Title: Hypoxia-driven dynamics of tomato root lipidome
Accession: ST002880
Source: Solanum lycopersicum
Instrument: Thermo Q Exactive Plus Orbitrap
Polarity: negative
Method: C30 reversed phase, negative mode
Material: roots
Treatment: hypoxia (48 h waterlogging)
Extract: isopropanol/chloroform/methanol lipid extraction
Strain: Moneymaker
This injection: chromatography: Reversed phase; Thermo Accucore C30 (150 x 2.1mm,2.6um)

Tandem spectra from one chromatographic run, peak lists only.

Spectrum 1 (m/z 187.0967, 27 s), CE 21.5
{"productMz": [59.0121, 97.9298, 98.9378, 99.9242, 104.8909, 113.9248, 115.9196, 116.9271, 125.0958, 126.0994, 142.8975, 143.0705, 143.8977, 147.9267, 158.8915, 159.8923, 169.0858, 187.0968], "intensity": [1, 3, 2, 3, 1, 6, 3, 2, 42, 3, 3, 2, 3, 2, 4, 6, 2, 100]}

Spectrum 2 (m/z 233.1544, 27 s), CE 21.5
{"productMz": [83.0484, 159.0655, 186.9452, 233.1542], "intensity": [1, 1, 2, 100]}

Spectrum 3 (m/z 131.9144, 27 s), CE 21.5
{"productMz": [70.6354, 74.4751, 99.9241, 100.9321, 115.9193], "intensity": [6, 1, 10, 6, 100]}

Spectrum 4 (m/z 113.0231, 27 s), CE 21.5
{"productMz": [68.9942, 69.4815], "intensity": [100, 3]}

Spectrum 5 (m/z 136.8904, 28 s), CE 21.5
{"productMz": [93.0329, 136.8904], "intensity": [9, 100]}

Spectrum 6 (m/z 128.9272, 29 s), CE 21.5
{"productMz": [71.0261, 71.0303, 76.0573, 84.9834, 85.0279, 90.9365, 99.9241, 101.0226], "intensity": [48, 100, 24, 62, 76, 21, 59, 30]}

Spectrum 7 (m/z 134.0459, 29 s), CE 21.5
{"productMz": [70.8970, 70.9012, 101.9324, 107.0349, 116.0740, 116.9194, 117.9171, 134.0459], "intensity": [8, 14, 5, 5, 3, 100, 16, 67]}

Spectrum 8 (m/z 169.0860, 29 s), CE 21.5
{"productMz": [67.0340, 71.0122, 71.0486, 97.0642, 113.1058, 125.0592, 125.0958, 134.8932, 169.0861], "intensity": [6, 5, 8, 6, 4, 7, 100, 25, 37]}

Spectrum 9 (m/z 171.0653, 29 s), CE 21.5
{"productMz": [71.0850, 83.1109, 109.0644, 127.0751, 127.1111, 136.8903, 171.0651], "intensity": [7, 7, 16, 100, 9, 10, 44]}

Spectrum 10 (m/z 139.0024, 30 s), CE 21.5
{"productMz": [50.0657, 73.0085, 111.0071, 139.0023], "intensity": [21, 28, 56, 100]}

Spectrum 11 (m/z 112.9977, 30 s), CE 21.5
{"productMz": [68.9942, 70.3986], "intensity": [100, 2]}

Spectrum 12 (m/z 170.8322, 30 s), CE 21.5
{"productMz": [58.9689, 109.0646, 126.0990, 127.0752, 129.8815, 170.8324], "intensity": [7, 11, 10, 100, 8, 96]}

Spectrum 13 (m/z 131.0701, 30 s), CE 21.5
{"productMz": [59.0123, 70.9007, 76.9902, 85.0645, 87.0437, 99.9243, 113.9248, 131.0704], "intensity": [7, 32, 7, 14, 39, 62, 100, 21]}

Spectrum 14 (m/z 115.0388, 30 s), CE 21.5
{"productMz": [52.9545, 59.0123, 68.9942, 71.0486, 97.9298, 99.9243, 115.0392], "intensity": [1, 2, 5, 2, 10, 100, 2]}

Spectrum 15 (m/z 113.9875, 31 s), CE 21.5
{"productMz": [68.9942, 69.9976, 71.0977, 76.0259, 97.9299, 113.9876], "intensity": [100, 90, 34, 7, 95, 18]}

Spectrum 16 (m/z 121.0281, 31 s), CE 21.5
{"productMz": [87.0720, 94.0283, 121.0281], "intensity": [4, 9, 100]}

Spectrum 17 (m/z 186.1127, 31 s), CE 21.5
{"productMz": [116.9273, 125.0958, 142.8973, 158.8921, 168.0235, 186.1127], "intensity": [3, 81, 6, 5, 3, 100]}

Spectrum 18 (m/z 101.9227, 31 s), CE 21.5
{"productMz": [81.9504, 99.9243, 101.9226], "intensity": [1, 100, 36]}

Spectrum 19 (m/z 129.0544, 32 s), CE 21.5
{"productMz": [71.0928, 71.0970, 84.9838, 85.0279, 90.8823, 99.9243, 101.0229, 111.8974, 129.0545], "intensity": [64, 55, 32, 57, 22, 100, 27, 22, 43]}

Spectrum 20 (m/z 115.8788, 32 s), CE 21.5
{"productMz": [99.9243, 115.8783], "intensity": [100, 6]}

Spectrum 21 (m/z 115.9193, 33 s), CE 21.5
{"productMz": [99.9243, 115.9193], "intensity": [11, 100]}

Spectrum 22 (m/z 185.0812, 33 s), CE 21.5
{"productMz": [70.8825, 99.9243, 107.0638, 116.9268, 123.0799, 125.0963, 140.8662, 140.8984, 141.0909, 156.8935, 185.0807], "intensity": [31, 9, 7, 8, 16, 10, 7, 19, 100, 33, 63]}

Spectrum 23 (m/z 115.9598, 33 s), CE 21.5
{"productMz": [99.9243, 115.9617], "intensity": [100, 5]}

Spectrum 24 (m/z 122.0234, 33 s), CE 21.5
{"productMz": [70.9942, 84.0396, 91.0024, 94.0281, 119.0305, 122.0235], "intensity": [32, 7, 7, 38, 9, 100]}

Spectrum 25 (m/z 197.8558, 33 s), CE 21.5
{"productMz": [87.8813, 95.0173, 110.9413, 118.0713, 153.0919, 197.8556], "intensity": [4, 4, 4, 4, 6, 100]}

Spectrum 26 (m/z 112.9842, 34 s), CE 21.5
{"productMz": [68.9942, 70.6067, 112.9842], "intensity": [100, 2, 9]}

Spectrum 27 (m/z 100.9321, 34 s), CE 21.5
{"productMz": [99.9243, 100.9245, 100.9321, 101.0228], "intensity": [39, 44, 100, 1]}

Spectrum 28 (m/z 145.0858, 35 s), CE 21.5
{"productMz": [83.0487, 99.0798, 99.9242, 100.9321, 101.0592, 101.9323, 115.9193, 116.9192, 116.9272, 145.0856], "intensity": [7, 1, 9, 66, 6, 7, 100, 11, 5, 3]}

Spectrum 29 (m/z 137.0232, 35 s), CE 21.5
{"productMz": [52.0682, 93.0329, 105.0800, 137.0230], "intensity": [14, 100, 14, 95]}

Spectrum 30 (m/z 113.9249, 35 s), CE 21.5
{"productMz": [59.8871, 65.9672, 68.9942, 69.9976, 97.9298, 104.0143, 113.9248], "intensity": [1, 1, 13, 15, 12, 1, 100]}

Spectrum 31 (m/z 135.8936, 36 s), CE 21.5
{"productMz": [52.6067, 70.6934, 70.6977, 99.4132, 99.9243, 113.5544, 126.2464, 135.8935], "intensity": [6, 23, 14, 6, 13, 6, 6, 100]}

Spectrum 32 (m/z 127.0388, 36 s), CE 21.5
{"productMz": [63.0243, 83.0123, 83.0486, 127.0384], "intensity": [64, 70, 100, 65]}

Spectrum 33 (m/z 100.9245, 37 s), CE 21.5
{"productMz": [83.9293, 100.9245], "intensity": [1, 100]}

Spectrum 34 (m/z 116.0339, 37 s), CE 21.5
{"productMz": [99.9243, 100.9243], "intensity": [100, 5]}

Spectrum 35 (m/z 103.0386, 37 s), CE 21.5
{"productMz": [57.0330, 59.0125, 88.0124, 100.9243, 103.0386], "intensity": [39, 11, 10, 100, 53]}

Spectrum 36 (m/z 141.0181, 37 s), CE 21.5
{"productMz": [60.0168, 70.9784, 82.9628, 141.0179], "intensity": [20, 100, 21, 26]}

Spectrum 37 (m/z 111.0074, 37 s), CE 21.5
{"productMz": [54.0014, 83.0122, 111.0072], "intensity": [19, 30, 100]}

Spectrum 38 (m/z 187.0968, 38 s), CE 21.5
{"productMz": [59.0123, 85.0922, 99.9243, 100.9323, 113.9248, 116.9272, 119.9866, 125.0959, 126.0993, 142.8969, 142.9133, 143.8973, 158.8922, 159.8929, 169.0478, 187.0968], "intensity": [2, 1, 3, 2, 5, 2, 2, 51, 4, 4, 2, 2, 6, 6, 2, 100]}

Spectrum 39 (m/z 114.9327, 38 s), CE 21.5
{"productMz": [68.9942, 71.0485, 97.9301, 99.9243, 104.0524, 114.9327], "intensity": [7, 2, 9, 81, 1, 100]}

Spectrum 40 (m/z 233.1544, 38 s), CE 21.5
{"productMz": [70.9246, 83.0484, 159.0655, 233.1542], "intensity": [1, 2, 1, 100]}

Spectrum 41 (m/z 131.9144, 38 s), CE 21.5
{"productMz": [86.0518, 99.9243, 100.9321, 115.9193], "intensity": [1, 10, 7, 100]}

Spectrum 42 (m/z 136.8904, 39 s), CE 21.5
{"productMz": [70.9782, 93.0330, 108.9160, 136.8904], "intensity": [10, 11, 2, 100]}

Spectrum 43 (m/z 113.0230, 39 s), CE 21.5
{"productMz": [68.9942, 70.7465], "intensity": [100, 1]}

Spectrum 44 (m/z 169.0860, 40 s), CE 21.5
{"productMz": [71.0487, 97.0639, 125.0597, 125.0959, 134.8930, 169.0860], "intensity": [5, 4, 9, 100, 8, 38]}

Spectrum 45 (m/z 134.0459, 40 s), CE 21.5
{"productMz": [71.0260, 71.0303, 76.8787, 101.9322, 107.0348, 116.9194, 117.9172, 134.0460], "intensity": [5, 13, 3, 4, 4, 100, 18, 54]}

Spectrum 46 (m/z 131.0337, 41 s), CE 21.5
{"productMz": [83.0333, 85.0278, 85.0642, 87.0436, 99.9244, 113.9248, 131.0337], "intensity": [7, 9, 15, 50, 58, 100, 18]}

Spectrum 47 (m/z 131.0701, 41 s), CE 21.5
{"productMz": [85.0643, 87.0437, 98.9376, 99.9242, 113.9249, 131.0701], "intensity": [18, 43, 11, 65, 100, 35]}

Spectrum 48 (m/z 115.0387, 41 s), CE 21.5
{"productMz": [68.9942, 97.9296, 98.0236, 99.9243, 115.0391], "intensity": [6, 9, 2, 100, 2]}

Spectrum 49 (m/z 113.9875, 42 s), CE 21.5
{"productMz": [68.9942, 69.9976, 97.9299, 113.9876], "intensity": [86, 100, 82, 16]}

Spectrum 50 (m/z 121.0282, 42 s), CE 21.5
{"productMz": [63.0291, 80.0857, 94.0281, 100.9244, 121.0281], "intensity": [3, 4, 7, 5, 100]}

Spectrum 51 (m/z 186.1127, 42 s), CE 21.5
{"productMz": [89.1050, 125.0958, 139.8878, 141.9044, 142.8966, 158.8919, 168.7903, 186.1125], "intensity": [3, 72, 4, 3, 5, 6, 3, 100]}

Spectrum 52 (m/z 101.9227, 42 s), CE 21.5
{"productMz": [57.0329, 99.9243, 101.9225], "intensity": [1, 100, 34]}

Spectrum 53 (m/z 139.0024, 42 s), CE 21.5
{"productMz": [78.9574, 84.0972, 111.0071, 139.0025], "intensity": [15, 18, 68, 100]}

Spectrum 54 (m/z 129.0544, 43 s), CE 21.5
{"productMz": [56.0059, 77.9950, 84.9836, 85.0280, 99.9243, 101.0229, 129.0541], "intensity": [28, 33, 48, 87, 100, 31, 44]}

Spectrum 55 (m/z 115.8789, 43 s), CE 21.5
{"productMz": [70.7578, 99.9243, 115.8779], "intensity": [12, 100, 5]}

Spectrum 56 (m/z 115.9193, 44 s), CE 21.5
{"productMz": [99.9243, 115.9193], "intensity": [11, 100]}

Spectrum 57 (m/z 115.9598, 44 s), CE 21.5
{"productMz": [99.9243, 115.9614], "intensity": [100, 6]}

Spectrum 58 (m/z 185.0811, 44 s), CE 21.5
{"productMz": [67.9316, 99.9242, 125.0955, 140.8987, 141.0908, 156.8939, 167.0689, 185.0811], "intensity": [8, 12, 27, 30, 100, 39, 8, 78]}

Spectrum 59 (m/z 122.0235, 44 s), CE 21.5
{"productMz": [70.0768, 70.0809, 94.0283, 95.0121, 122.0236], "intensity": [14, 53, 36, 6, 100]}

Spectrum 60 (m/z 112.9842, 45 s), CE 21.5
{"productMz": [68.9942, 70.6082, 112.9842], "intensity": [100, 1, 9]}

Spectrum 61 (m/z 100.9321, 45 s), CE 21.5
{"productMz": [83.9291, 100.9321], "intensity": [1, 100]}

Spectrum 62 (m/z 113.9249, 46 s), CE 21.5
{"productMz": [68.9942, 69.9976, 97.9298, 113.9248], "intensity": [15, 13, 13, 100]}

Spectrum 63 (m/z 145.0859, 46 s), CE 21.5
{"productMz": [83.0487, 99.9244, 100.8997, 100.9321, 101.0594, 101.9323, 115.9193, 116.9194, 116.9271], "intensity": [3, 10, 1, 74, 3, 9, 100, 10, 5]}
